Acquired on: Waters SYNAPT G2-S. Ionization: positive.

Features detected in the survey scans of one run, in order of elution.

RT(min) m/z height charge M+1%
3.94 156.036 3.4e2 - -
3.94 125.979 2.2e2 - -
3.94 99.962 1.1e2 - -
3.94 307.859 9.3e1 - -
3.94 223.903 7.1e1 - -
3.95 229.136 2.1e2 - -
3.95 138.956 1.9e2 - -
3.95 136.915 1.6e2 - -
3.95 138.963 1.3e2 - -
3.95 172.969 1.0e2 - -
3.95 317.048 1.0e2 - -
3.95 279.111 5.5e1 - -
3.96 301.073 3.1e2 - -
3.96 95.966 3.0e2 - -
3.96 214.912 2.7e2 - -
3.96 219.050 1.9e2 - -
3.96 413.271 1.8e2 - -
3.96 118.080 1.7e2 - -
3.96 192.142 1.1e2 - -
3.96 182.187 1.1e2 - -
3.96 133.920 1.0e2 - -
3.96 201.881 1.0e2 - -
3.96 144.986 9.8e1 - -
3.96 103.949 9.2e1 - -
3.96 222.122 7.1e1 - -
3.97 102.005 2.6e2 - -
3.97 112.962 9.3e1 - -
3.97 157.997 7.3e1 - -
3.98 214.136 1.7e2 - -
3.98 429.247 1.5e2 - -
3.98 195.114 1.5e2 - -
3.98 279.864 1.2e2 - -
3.98 158.953 7.2e1 - -
3.98 134.935 2.7e2 - -
3.98 284.234 1.5e2 - -
3.98 94.958 1.4e2 - -
3.98 222.955 1.2e2 - -
3.98 190.927 9.0e1 - -
3.99 209.974 3.1e2 - -
3.99 284.292 1.4e2 - -
3.99 260.929 7.9e1 - -
3.99 178.115 7.6e1 - -
4.02 183.107 2.7e2 - -
4.02 161.089 2.2e2 - -
4.02 181.101 1.9e2 - -
4.02 100.950 1.8e2 - -
4.02 124.948 1.1e2 - -
4.03 174.142 2.6e2 - -
4.03 199.175 1.8e2 - -
4.03 179.059 1.1e2 - -
4.03 150.907 9.7e1 - -
4.03 142.951 6.1e1 - -
4.04 139.982 3.5e2 - -
4.04 136.924 2.2e2 - -
4.04 163.032 1.8e2 - -
4.04 151.918 1.6e2 - -
4.04 122.053 1.4e2 - -
4.04 391.286 8.5e1 - -
4.04 101.957 8.2e1 - -
4.05 171.144 3.6e2 - -
4.05 142.959 1.5e2 - -
4.05 229.139 1.1e2 - -
4.05 127.949 9.8e1 - -
4.05 192.944 2.7e2 - -
4.05 312.324 1.4e2 - -
4.05 195.996 1.4e2 - -
4.06 209.922 2.6e2 - -
4.06 192.940 1.9e2 - -
4.06 144.984 1.1e2 - -
4.06 280.871 1.0e2 - -
4.06 114.976 9.3e1 - -
4.06 208.941 8.9e1 - -
4.07 141.976 2.2e2 - -
4.07 166.952 2.1e2 - -
4.07 301.071 1.6e2 - -
4.07 140.062 1.5e2 - -
4.07 273.887 8.2e1 - -
4.07 201.884 9.6e1 - -
4.07 220.929 9.5e1 - -
4.07 288.921 5.3e1 - -
4.08 182.958 2.5e2 - -
4.08 116.968 2.1e2 - -
4.08 172.127 1.9e2 - -
4.08 190.926 1.0e2 - -
4.08 193.157 1.9e2 - -
4.08 171.141 1.4e2 - -
4.08 219.048 1.3e2 - -
4.08 162.930 1.0e2 - -
4.08 281.097 9.9e1 - -
4.08 218.864 5.9e1 - -
4.10 137.957 3.2e2 - -
4.10 134.936 2.0e2 - -
4.10 86.010 1.2e2 - -
4.10 110.001 8.3e1 - -
4.10 98.977 8.0e1 - -
4.11 140.960 2.7e2 - -
4.11 124.965 1.5e2 - -
4.11 209.977 1.2e2 - -
4.11 219.931 6.6e1 - -
4.11 139.979 2.7e2 - -
